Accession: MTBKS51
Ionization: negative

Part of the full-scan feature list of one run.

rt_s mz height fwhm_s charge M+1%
563 167.871 3.0e0 4 - -
563 100.932 3.0e1 3 - -
564 199.860 8.1e0 6 - -
564 221.154 9.3e0 6 - -
564 187.981 5.9e0 5 - -
564 272.802 4.1e0 3 - -
565 197.810 1.4e1 8 - -
565 136.892 1.0e1 4 - -
565 974.355 4.1e0 2 - -
565 119.912 4.5e0 4 - -
566 236.104 2.0e1 7 - -
566 368.977 4.1e1 5 - -
566 146.939 1.4e1 6 - -
566 135.898 8.1e0 7 - -
566 122.892 5.1e0 5 - -
567 103.921 1.8e1 10 - -
568 117.928 2.2e1 10 - -
568 144.917 1.2e1 3 - -
568 183.017 9.1e0 3 - -
568 125.875 3.1e1 6 - -
568 129.869 4.1e0 4 - -
569 102.948 3.0e1 26 - -
569 127.867 2.4e1 12 - -
569 168.984 1.0e1 7 - -
569 109.900 2.0e0 3 - -
569 137.009 3.8e1 19 - -
569 173.869 1.7e1 7 - -
569 168.850 3.0e0 4 - -
570 178.976 1.1e1 9 - -
570 118.900 2.0e0 3 - -
571 187.854 1.0e1 4 - -
571 190.876 5.1e0 4 - -
571 151.874 4.1e0 5 - -
571 114.936 1.2e1 7 - -
571 339.191 1.2e1 5 - -
571 141.873 1.2e1 5 - -
573 101.940 9.1e0 3 - -
573 228.790 2.0e0 4 - -
574 162.985 1.4e1 7 - -
574 161.863 1.2e1 3 - -
574 171.932 5.1e0 5 - -
574 145.931 1.4e1 8 - -
574 170.833 1.3e1 9 - -
574 146.940 1.1e1 3 - -
575 135.894 9.1e0 7 - -
575 110.944 4.1e0 5 - -
575 150.922 3.0e0 4 - -
575 171.869 3.0e0 5 - -
575 511.702 2.0e0 5 - -
576 143.870 1.0e1 3 - -
576 272.792 6.1e0 4 - -
576 206.830 4.1e0 5 - -
576 105.932 2.0e0 5 - -
576 125.873 2.9e1 3 - -
576 197.811 1.3e1 4 - -
576 168.991 1.0e1 5 - -
577 100.930 2.6e1 4 - -
577 141.866 1.3e1 3 - -
577 118.931 1.2e1 5 - -
577 206.977 1.5e1 7 - -
578 103.923 1.7e1 10 - -
578 146.934 1.4e1 4 - -
578 174.833 9.4e0 5 - -
578 114.933 1.4e1 5 - -
578 178.979 9.1e0 6 - -
578 157.850 4.1e0 5 - -
579 170.829 1.3e1 4 - -
579 263.865 3.0e0 3 - -
579 168.985 8.1e0 4 - -
579 352.842 4.1e0 4 - -
580 197.807 1.8e1 9 - -
580 146.941 1.5e1 4 - -
580 195.813 1.4e1 8 - -
580 114.940 1.0e1 4 - -
580 117.929 2.6e1 14 - -
581 134.891 2.1e1 5 - -
581 127.871 2.9e1 18 - -
581 368.968 1.8e1 6 - -
581 128.890 2.0e0 5 - -
582 135.900 1.2e1 4 - -
582 161.868 1.0e1 4 - -
582 272.785 5.6e0 3 - -
582 321.809 3.0e0 2 - -
583 157.870 5.1e0 4 - -
583 607.687 2.0e0 5 - -
584 188.854 8.8e0 4 - -
584 180.864 5.3e0 4 - -
584 118.925 1.0e1 5 - -
585 141.869 1.1e1 3 - -
585 187.854 7.1e0 5 - -
585 127.920 6.1e0 3 - -
585 218.985 6.1e0 4 - -
585 605.710 3.0e0 2 - -
585 123.904 8.1e0 3 - -
585 187.984 6.8e0 4 - -
585 274.790 2.0e0 5 - -
586 127.870 2.3e1 5 - -
586 199.804 8.1e0 4 - -
586 197.860 5.1e0 5 - -
586 155.864 4.1e0 6 - -
